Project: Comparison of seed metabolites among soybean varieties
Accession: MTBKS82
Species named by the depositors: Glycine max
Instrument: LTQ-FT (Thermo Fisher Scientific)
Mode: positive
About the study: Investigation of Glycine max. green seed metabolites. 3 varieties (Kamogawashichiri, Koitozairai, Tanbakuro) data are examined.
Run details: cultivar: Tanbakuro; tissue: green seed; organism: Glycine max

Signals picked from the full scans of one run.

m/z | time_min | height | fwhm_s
623.300 | 29.67 | 1.2e4 | 11
783.453 | 29.67 | 1.1e4 | 11
959.522 | 29.81 | 3.5e4 | 11
1073.554 | 30.13 | 2.1e4 | 13
1045.558 | 30.17 | 8.2e4 | 13
235.180 | 30.17 | 1.5e4 | 58
1045.486 | 30.17 | 1.3e4 | 13
380.032 | 30.17 | 1.0e4 | 59
1045.601 | 30.21 | 5.8e3 | 19
625.276 | 30.35 | 6.4e3 | 233
943.439 | 30.51 | 1.6e4 | 11
943.407 | 30.51 | 1.6e4 | 11
471.749 | 30.51 | 1.3e4 | 11
943.385 | 30.51 | 5.2e3 | 11
943.526 | 30.55 | 2.3e5 | 16
378.035 | 30.55 | 1.6e4 | 229
471.757 | 30.55 | 1.2e4 | 16
471.765 | 30.55 | 7.2e3 | 11
235.180 | 30.62 | 1.5e4 | 33
1139.654 | 30.89 | 8.9e3 | 81
1045.559 | 30.98 | 9.1e3 | 19
1015.548 | 31.16 | 1.6e4 | 11
235.180 | 31.20 | 1.5e4 | 21
1029.528 | 31.25 | 1.9e4 | 13
380.032 | 31.33 | 9.9e3 | 49
1140.657 | 31.33 | 5.9e3 | 83
927.496 | 31.42 | 6.6e3 | 10
913.517 | 31.55 | 4.1e4 | 12
899.501 | 31.55 | 1.3e4 | 9
269.074 | 31.62 | 2.2e4 | 13
269.070 | 31.62 | 1.4e4 | 9
269.086 | 31.62 | 9.6e3 | 15
644.111 | 31.62 | 6.9e3 | 18
269.088 | 31.62 | 6.7e3 | 15
1029.529 | 31.62 | 6.5e3 | 15
269.080 | 31.66 | 1.3e5 | 13
537.155 | 31.66 | 8.8e4 | 13
270.084 | 31.66 | 3.3e4 | 13
269.076 | 31.66 | 2.6e4 | 13
269.084 | 31.66 | 1.8e4 | 15
269.072 | 31.66 | 1.7e4 | 15
877.355 | 31.66 | 1.6e4 | 18
646.110 | 31.66 | 1.5e4 | 18
537.135 | 31.66 | 1.4e4 | 11
537.166 | 31.66 | 1.1e4 | 13
134.539 | 31.66 | 7.7e3 | 11
268.573 | 31.66 | 6.1e3 | 9
270.079 | 31.66 | 5.5e3 | 11
134.540 | 31.70 | 5.4e3 | 17
1123.677 | 31.77 | 7.5e3 | 76
235.180 | 31.84 | 1.5e4 | 52
1061.556 | 31.88 | 5.9e3 | 12
235.181 | 31.93 | 1.4e4 | 12
941.511 | 31.96 | 2.4e4 | 12
1085.598 | 31.96 | 1.5e4 | 14
1085.553 | 32.00 | 1.3e5 | 16
542.768 | 32.00 | 9.7e3 | 14
1086.478 | 32.00 | 7.6e3 | 14
542.758 | 32.00 | 6.1e3 | 14
797.468 | 32.04 | 5.4e4 | 11
610.284 | 32.11 | 6.4e3 | 59
715.556 | 32.25 | 7.3e3 | 61
695.465 | 32.29 | 6.8e3 | 50
1117.580 | 32.38 | 2.0e4 | 14
738.507 | 32.38 | 6.9e3 | 43
1070.061 | 32.52 | 2.2e4 | 13
235.181 | 32.60 | 1.3e4 | 10
1055.544 | 32.60 | 8.0e3 | 12
1103.703 | 32.68 | 5.7e3 | 31
1069.485 | 32.75 | 4.1e4 | 24
1069.345 | 32.75 | 6.3e3 | 21
1069.725 | 32.75 | 5.7e3 | 21
1070.695 | 32.75 | 5.6e3 | 18
923.499 | 32.78 | 4.8e4 | 12
1069.594 | 32.78 | 4.3e4 | 16
1069.627 | 32.78 | 4.0e4 | 18
1069.557 | 32.82 | 3.5e5 | 21
534.762 | 32.82 | 1.5e4 | 24
534.783 | 32.82 | 1.1e4 | 16
534.771 | 32.82 | 9.6e3 | 21
1069.448 | 32.85 | 2.7e4 | 29
1069.408 | 32.85 | 2.6e4 | 29
1069.690 | 32.85 | 9.7e3 | 18
376.038 | 32.92 | 2.0e4 | 1023
378.035 | 32.92 | 1.5e4 | 89
380.032 | 32.92 | 1.3e4 | 166
1085.554 | 32.95 | 6.0e3 | 14
235.180 | 33.12 | 1.5e4 | 41
1357.646 | 33.12 | 7.8e3 | 11
911.501 | 33.12 | 6.4e3 | 11
679.326 | 33.16 | 7.2e3 | 13
1155.560 | 33.34 | 2.3e4 | 13
1139.654 | 33.39 | 6.5e3 | 44
316.284 | 33.52 | 1.1e4 | 15
795.454 | 33.52 | 5.9e3 | 13
316.286 | 33.52 | 5.5e3 | 13
235.180 | 33.60 | 1.7e4 | 47
1039.547 | 33.74 | 1.2e5 | 19
677.374 | 33.74 | 2.9e4 | 16
1039.476 | 33.74 | 1.9e4 | 19
1039.574 | 33.74 | 1.9e4 | 21
694.401 | 33.74 | 1.8e4 | 16
1039.404 | 33.74 | 1.7e4 | 19
659.364 | 33.74 | 1.2e4 | 13
266.232 | 33.74 | 8.7e3 | 13
519.757 | 33.74 | 7.0e3 | 19
1039.906 | 33.74 | 6.4e3 | 16
497.311 | 33.74 | 6.4e3 | 16
764.208 | 33.74 | 5.5e3 | 11
1040.049 | 33.78 | 3.8e4 | 19
893.490 | 33.78 | 1.8e4 | 16
404.207 | 33.78 | 9.0e3 | 11
743.437 | 33.78 | 7.2e3 | 19
1047.058 | 33.78 | 5.8e3 | 22
761.449 | 33.78 | 5.5e3 | 21
1039.944 | 33.78 | 5.4e3 | 19
762.212 | 33.78 | 5.3e3 | 14
249.206 | 33.82 | 6.1e3 | 19
1139.653 | 34.13 | 7.4e3 | 46
1115.564 | 34.22 | 5.8e3 | 13
810.415 | 34.26 | 1.6e4 | 428
235.180 | 34.26 | 1.5e4 | 39
1140.657 | 34.30 | 5.4e3 | 43
811.419 | 34.39 | 6.4e3 | 46
694.401 | 34.43 | 1.1e4 | 13
677.374 | 34.43 | 6.4e3 | 10
696.468 | 34.43 | 5.6e3 | 43
307.834 | 34.63 | 8.3e3 | 10
923.501 | 34.66 | 6.3e5 | 14
923.529 | 34.66 | 9.2e4 | 14
461.752 | 34.66 | 2.9e4 | 14
461.744 | 34.66 | 2.7e4 | 14
461.737 | 34.66 | 2.7e4 | 14
461.766 | 34.66 | 1.4e4 | 10
380.032 | 34.66 | 1.0e4 | 106
925.481 | 34.66 | 7.5e3 | 14
1384.747 | 34.66 | 7.1e3 | 10
461.716 | 34.66 | 6.2e3 | 14
461.760 | 34.66 | 5.5e3 | 14
307.836 | 34.69 | 7.4e3 | 12
1009.501 | 34.76 | 5.6e3 | 15
610.284 | 34.87 | 7.7e3 | 428
476.277 | 35.07 | 1.4e4 | 12
714.552 | 35.11 | 3.0e4 | 200
235.181 | 35.11 | 1.5e4 | 10
1118.691 | 35.11 | 6.4e3 | 312
597.303 | 35.20 | 7.1e3 | 14
893.469 | 35.35 | 1.6e4 | 16
893.490 | 35.39 | 1.7e5 | 16
910.517 | 35.39 | 7.7e3 | 16
446.739 | 35.39 | 7.4e3 | 16
446.732 | 35.39 | 6.2e3 | 16
893.992 | 35.43 | 3.9e4 | 12
235.180 | 35.43 | 1.6e4 | 43
893.381 | 35.43 | 6.7e3 | 16
476.278 | 35.74 | 9.2e3 | 11
810.917 | 35.86 | 1.3e4 | 207
696.417 | 35.94 | 6.6e3 | 12
679.391 | 35.94 | 5.9e3 | 12
696.468 | 36.28 | 7.1e3 | 165
235.181 | 36.39 | 1.2e4 | 11
625.276 | 36.65 | 7.3e3 | 375
710.484 | 36.79 | 5.9e3 | 201
376.038 | 36.83 | 1.7e4 | 39
378.035 | 36.83 | 1.5e4 | 92
235.180 | 36.86 | 1.8e4 | 48
518.312 | 37.22 | 5.3e3 | 12
518.324 | 37.26 | 6.6e4 | 16
518.335 | 37.26 | 9.3e3 | 19
714.507 | 37.32 | 5.9e3 | 308
235.181 | 37.39 | 1.5e4 | 8
376.306 | 37.39 | 7.0e3 | 12
235.180 | 37.46 | 1.6e4 | 23
1140.657 | 37.46 | 7.1e3 | 302
332.280 | 37.49 | 1.7e4 | 27
380.032 | 37.49 | 9.3e3 | 17
874.545 | 37.49 | 6.5e3 | 98
478.277 | 37.60 | 7.4e3 | 14
478.304 | 37.60 | 5.8e3 | 14
478.293 | 37.63 | 5.9e4 | 14
858.523 | 37.63 | 1.1e4 | 133
857.519 | 37.76 | 1.6e4 | 124
695.465 | 37.76 | 1.6e4 | 367
378.035 | 37.76 | 1.5e4 | 17
738.484 | 37.76 | 1.1e4 | 12
739.534 | 37.83 | 6.5e3 | 255
235.181 | 38.01 | 1.4e4 | 10
518.324 | 38.07 | 3.2e4 | 14
738.530 | 38.14 | 1.0e4 | 260
497.302 | 38.14 | 6.5e3 | 14
497.311 | 38.17 | 1.0e5 | 12
515.322 | 38.17 | 6.0e4 | 12
532.348 | 38.17 | 4.8e4 | 16
1252.823 | 38.17 | 3.1e4 | 14
1029.637 | 38.17 | 1.9e4 | 12
1046.664 | 38.17 | 1.9e4 | 12
353.268 | 38.17 | 1.1e4 | 12
515.333 | 38.17 | 9.1e3 | 14
1011.627 | 38.17 | 9.1e3 | 12
532.329 | 38.17 | 8.1e3 | 14
